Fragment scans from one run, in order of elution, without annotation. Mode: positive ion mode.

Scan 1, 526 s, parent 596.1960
Main peaks (above 20% of base peak): 191.1488 406.0566 446.0902 541.1400 596.1939
Other peaks (below 20%): 269.1508 281.1585 310.2200 447.0927 448.0878

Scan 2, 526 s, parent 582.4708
Main peaks (above 20% of base peak): 311.2954 368.3504
Other peaks (below 20%): 193.1023 203.0667 312.2971 313.2943 369.3526 394.3595 580.3547 582.4708

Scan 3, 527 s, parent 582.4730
Main peaks (above 20% of base peak): 311.2900 368.3497 369.3559
Other peaks (below 20%): 176.0691 202.1676 245.1214 312.2965 370.3535 394.3669 552.2187

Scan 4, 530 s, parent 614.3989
Main peaks (above 20% of base peak): 239.1405 239.1749 240.1452 295.2070 343.2051 344.2055 399.2691 400.2816 401.2838 447.2602

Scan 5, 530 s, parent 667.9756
Main peaks (above 20% of base peak): 229.2069 367.2725 448.2948 479.2580 501.1867 523.4664 524.4686 665.4481 666.3831 666.4482

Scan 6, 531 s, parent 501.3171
Main peaks (above 20% of base peak): 501.3192
Other peaks (below 20%): 175.1392 196.0314 202.1638 227.0275 247.9558 331.2157 348.3264 365.3584 421.2342

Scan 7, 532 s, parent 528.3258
Main peaks (above 20% of base peak): 190.1159 209.1324 211.0609 243.2075 251.1441 301.1529 353.0896 355.2050
Other peaks (below 20%): 196.9466 330.2208

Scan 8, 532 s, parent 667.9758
Main peaks (above 20% of base peak): 215.1420 233.1754 331.1983 342.2271 372.2428 523.4677 524.4753 622.4315 652.4699 665.4180

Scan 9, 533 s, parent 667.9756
Main peaks (above 20% of base peak): 331.2112 349.2685 379.1479 386.3027 389.2469 447.2826 498.3238 505.3322 523.4739 652.4580

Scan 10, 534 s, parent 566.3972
Main peaks (above 20% of base peak): 191.1418 239.1414 240.1474 399.2706 400.2710 429.2785
Other peaks (below 20%): 192.1423 295.2050 326.2735 468.3675

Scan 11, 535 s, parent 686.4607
Main peaks (above 20% of base peak): 279.1227 335.1812 445.1901
Other peaks (below 20%): 205.1208 219.1754 280.1232 415.1808 446.1823 446.2131 549.4852

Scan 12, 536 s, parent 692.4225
Main peaks (above 20% of base peak): 692.4200
Other peaks (below 20%): 184.0720 277.2027 376.3036 481.2657 549.4835 550.4944 551.4804 575.5086 688.7740

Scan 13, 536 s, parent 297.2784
Main peaks (above 20% of base peak): 190.0552 196.1564 214.2212 227.0552 268.2602 270.2762

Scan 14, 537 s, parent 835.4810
Main peaks (above 20% of base peak): 835.4835
Other peaks (below 20%): 341.3015 436.3278 481.3016 520.7455 549.3862 575.5057 660.3566 722.4612 733.4644

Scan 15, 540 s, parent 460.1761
Main peaks (above 20% of base peak): 182.0762 189.1266 237.1298 241.0730 404.1118 405.1309
Other peaks (below 20%): 223.1160 293.1898 357.1165 460.1713

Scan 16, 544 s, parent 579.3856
Main peaks (above 20% of base peak): 465.2398 467.2662 577.3694 579.3873
Other peaks (below 20%): 184.0829 248.1294 270.1529 310.1863 353.1298 390.1935

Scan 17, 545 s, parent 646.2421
Main peaks (above 20% of base peak): 438.1748 646.2422
Other peaks (below 20%): 308.1912 359.1899 361.9857 393.2302 439.1725 440.1840 568.4171 643.4207

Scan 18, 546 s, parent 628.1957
Main peaks (above 20% of base peak): 223.0658 225.0427 285.0107 299.0588 355.0694 356.0702 359.0265
Other peaks (below 20%): 267.0033 300.0640 341.0183

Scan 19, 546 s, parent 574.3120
Main peaks (above 20% of base peak): 347.1806 571.4249 572.4315
Other peaks (below 20%): 189.1667 241.0725 365.2768 379.1477 397.1526 409.3077 555.4042

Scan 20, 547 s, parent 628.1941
Main peaks (above 20% of base peak): 223.0667 225.0501 267.0004 285.0097 299.0610 355.0690 356.0699 359.0252
Other peaks (below 20%): 227.0374 361.0266

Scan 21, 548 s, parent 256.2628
Main peaks (above 20% of base peak): 256.2607
Other peaks (below 20%): 189.1004 211.1209 214.1010 218.0977 247.0903

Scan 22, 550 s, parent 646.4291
Main peaks (above 20% of base peak): 280.1551 586.4047 646.4339
Other peaks (below 20%): 216.1443 234.1489 391.3112 474.2849 534.3016 587.4268 644.4265

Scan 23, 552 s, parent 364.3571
Main peaks (above 20% of base peak): 247.2419 265.2498 282.2765 364.3544
Other peaks (below 20%): 205.2038 223.2040 280.2634 281.2682 307.1656 321.1975

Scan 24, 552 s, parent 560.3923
Main peaks (above 20% of base peak): 197.0789 252.1205 388.2412 446.2460 447.2485 448.2713 558.3811 560.3964
Other peaks (below 20%): 222.0885 290.1336

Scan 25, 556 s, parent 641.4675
Main peaks (above 20% of base peak): 190.1571 205.1720 234.1471 235.1410 244.1346 253.1414 280.1580 290.2044 477.3206
Other peaks (below 20%): 283.2613

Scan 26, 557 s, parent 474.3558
Main peaks (above 20% of base peak): 362.2309 474.3516
Other peaks (below 20%): 190.0843 195.1227 200.0376 250.1020 252.1253 282.2770 359.2200 472.3471

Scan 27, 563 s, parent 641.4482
Main peaks (above 20% of base peak): 190.1165 280.2332 281.1386 477.3188 478.3188 641.4481
Other peaks (below 20%): 214.1178 270.1567 386.3369 467.3470

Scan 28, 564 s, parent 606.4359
Main peaks (above 20% of base peak): 207.0027 217.1231 218.1224 258.1485 276.1606 322.1599 336.1823 356.1021 434.2962 606.4385

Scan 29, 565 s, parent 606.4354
Main peaks (above 20% of base peak): 235.1343 258.1483 276.1593 295.2051 322.1627 336.1819 434.2903 494.3098
Other peaks (below 20%): 217.1231 217.1601

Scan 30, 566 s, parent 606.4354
Main peaks (above 20% of base peak): 235.1335 258.1516 276.1580 295.2032 322.1634 336.1809 434.2925 547.2944
Other peaks (below 20%): 277.1642 337.1824

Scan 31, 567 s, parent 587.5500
Main peaks (above 20% of base peak): 587.5441
Other peaks (below 20%): 185.8880 214.1159 267.1409 298.0925 337.2346 356.2882 462.2729 528.9806 585.4194

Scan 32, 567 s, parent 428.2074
Main peaks (above 20% of base peak): 191.1424 260.0212 316.0805 372.1438 373.1432 428.2075
Other peaks (below 20%): 233.2228 261.0227 317.0865 318.0726

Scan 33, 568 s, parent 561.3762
Main peaks (above 20% of base peak): 196.0790 237.1165 281.2926 282.2788 310.3115 327.1694 327.3430 341.1856 558.4291 561.3746

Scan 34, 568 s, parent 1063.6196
Main peaks (above 20% of base peak): 1063.6161
Other peaks (below 20%): 237.1681 372.2836 413.2110 498.4223 849.0812 894.4948 1024.3562 1043.6990 1060.5889

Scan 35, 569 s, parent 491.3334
Main peaks (above 20% of base peak): 379.2092 491.3367
Other peaks (below 20%): 241.1965 265.0576 296.2060 377.1796 380.2050 382.2674 388.0699 425.9609

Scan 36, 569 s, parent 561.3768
Main peaks (above 20% of base peak): 237.1107 251.0475 258.0137 269.1807 282.2790 299.3086 310.3090 558.4547 561.3708
Other peaks (below 20%): 395.2230

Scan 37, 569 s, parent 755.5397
Main peaks (above 20% of base peak): 184.0694 206.1406 249.1593 291.1934 339.1053 501.3590 505.3346 621.4155 694.5019 737.4993

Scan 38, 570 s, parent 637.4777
Main peaks (above 20% of base peak): 223.1433 269.1509 311.1594 329.1726 363.2647 381.2759 423.2887 465.3257 525.3466 553.4198

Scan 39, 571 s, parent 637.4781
Main peaks (above 20% of base peak): 223.1465 269.1473 311.1599 381.2741 423.2855 424.2863 553.4301 634.3973
Other peaks (below 20%): 465.3313 635.3895

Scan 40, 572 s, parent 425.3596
Main peaks (above 20% of base peak): 425.3616
Other peaks (below 20%): 237.1714 243.1014 258.1741 260.0323 311.2292 314.1831 373.1613 423.3548 423.4820

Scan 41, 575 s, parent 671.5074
Main peaks (above 20% of base peak): 399.2715 504.2048
Other peaks (below 20%): 219.0638 281.1610 295.2090 462.4613 505.2025 573.4703 575.5118 610.4684

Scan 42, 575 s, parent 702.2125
Main peaks (above 20% of base peak): 223.0637 285.0073 299.0626 355.0705 356.0715 359.0282
Other peaks (below 20%): 225.0434 357.0684 360.0292 429.0878

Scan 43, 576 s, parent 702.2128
Main peaks (above 20% of base peak): 223.0628 285.0107 299.0626 355.0708 356.0700 359.0298
Other peaks (below 20%): 225.0426 341.0174 357.0674 360.0289

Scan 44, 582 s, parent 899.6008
Main peaks (above 20% of base peak): 219.1735 899.6044
Other peaks (below 20%): 220.1791 388.1666 406.1899 599.4957 600.5118 601.5189 602.5179 682.4402

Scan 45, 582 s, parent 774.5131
Main peaks (above 20% of base peak): 714.4915 774.5126
Other peaks (below 20%): 184.0720 334.1648 335.1616 352.1739 353.1731 662.3916 715.4989 772.5062

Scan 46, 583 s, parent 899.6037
Main peaks (above 20% of base peak): 219.1752 601.5174 899.6041
Other peaks (below 20%): 254.2421 406.1843 409.2013 599.4929 600.5034 602.5033 746.3726

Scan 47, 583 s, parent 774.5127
Main peaks (above 20% of base peak): 774.5131
Other peaks (below 20%): 184.0716 334.1639 352.1665 447.2943 486.2821 662.3776 714.5063 715.4976 772.4987

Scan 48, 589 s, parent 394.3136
Main peaks (above 20% of base peak): 392.2283 392.3893
Other peaks (below 20%): 167.9971 232.9970 238.2172 256.2592 280.2613 293.1747 325.1336 379.3156

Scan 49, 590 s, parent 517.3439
Main peaks (above 20% of base peak): 251.0450 307.1087 363.1721 364.1721
Other peaks (below 20%): 252.0515 308.1116 325.1164 365.1659 419.2347 420.2310

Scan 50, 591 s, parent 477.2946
Main peaks (above 20% of base peak): 310.3109
Other peaks (below 20%): 196.1681 201.0937 253.0386 271.0534 311.3124 327.1125 341.2864 354.3772 363.2337

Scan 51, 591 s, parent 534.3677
Main peaks (above 20% of base peak): 307.1089 363.1705 365.1671 419.2380
Other peaks (below 20%): 252.0522 253.0389 254.0431 282.2761 309.1058 364.1685

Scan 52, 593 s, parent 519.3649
Main peaks (above 20% of base peak): 209.1810 251.0456 307.1026 363.1732 364.1736 407.2359 519.3630
Other peaks (below 20%): 225.0414 341.3104 517.4339

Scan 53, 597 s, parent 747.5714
Main peaks (above 20% of base peak): 184.0742 745.5549 747.5762
Other peaks (below 20%): 391.2645 523.3669 603.5308 605.5564 605.6598 689.4697 746.0656

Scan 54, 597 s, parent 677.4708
Main peaks (above 20% of base peak): 279.1331 353.2013 391.2599 392.2615 439.2025 453.2200 465.3334 483.3340 551.3314 675.4623

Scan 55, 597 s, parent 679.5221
Main peaks (above 20% of base peak): 279.1334 391.2570 409.2695 453.2130 483.3394 521.3982 551.3278 677.4604
Other peaks (below 20%): 465.3329 596.4613

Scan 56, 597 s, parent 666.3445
Main peaks (above 20% of base peak): 245.1075 337.2144 351.2693 352.2879 356.1149 540.3337 552.3430 646.9461 664.4791 666.3391

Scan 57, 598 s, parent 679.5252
Main peaks (above 20% of base peak): 279.1330 353.2116 391.2591 392.2608 409.2725 521.3932 580.3577 595.4686 677.4860 679.5247

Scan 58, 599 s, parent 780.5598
Main peaks (above 20% of base peak): 184.0717 190.0872 203.1257 221.2304 261.1694 299.0611 356.0662 381.1564 627.4606 705.5344

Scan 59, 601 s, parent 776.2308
Main peaks (above 20% of base peak): 285.0091 299.0608 355.0685 356.0708 357.0710 359.0273 429.0904
Other peaks (below 20%): 223.0645 281.0504 371.1001

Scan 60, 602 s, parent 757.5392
Main peaks (above 20% of base peak): 256.2644 299.0570 311.2575 312.2369 326.2714 355.0761 358.2415 359.0258 369.2536 388.2819

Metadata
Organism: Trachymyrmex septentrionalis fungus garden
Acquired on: maXis
Method: C18 reversed phase, ESI, maXis Q-TOF
Extract: dichloromethane/methanol
Material: fungus garden
Dataset: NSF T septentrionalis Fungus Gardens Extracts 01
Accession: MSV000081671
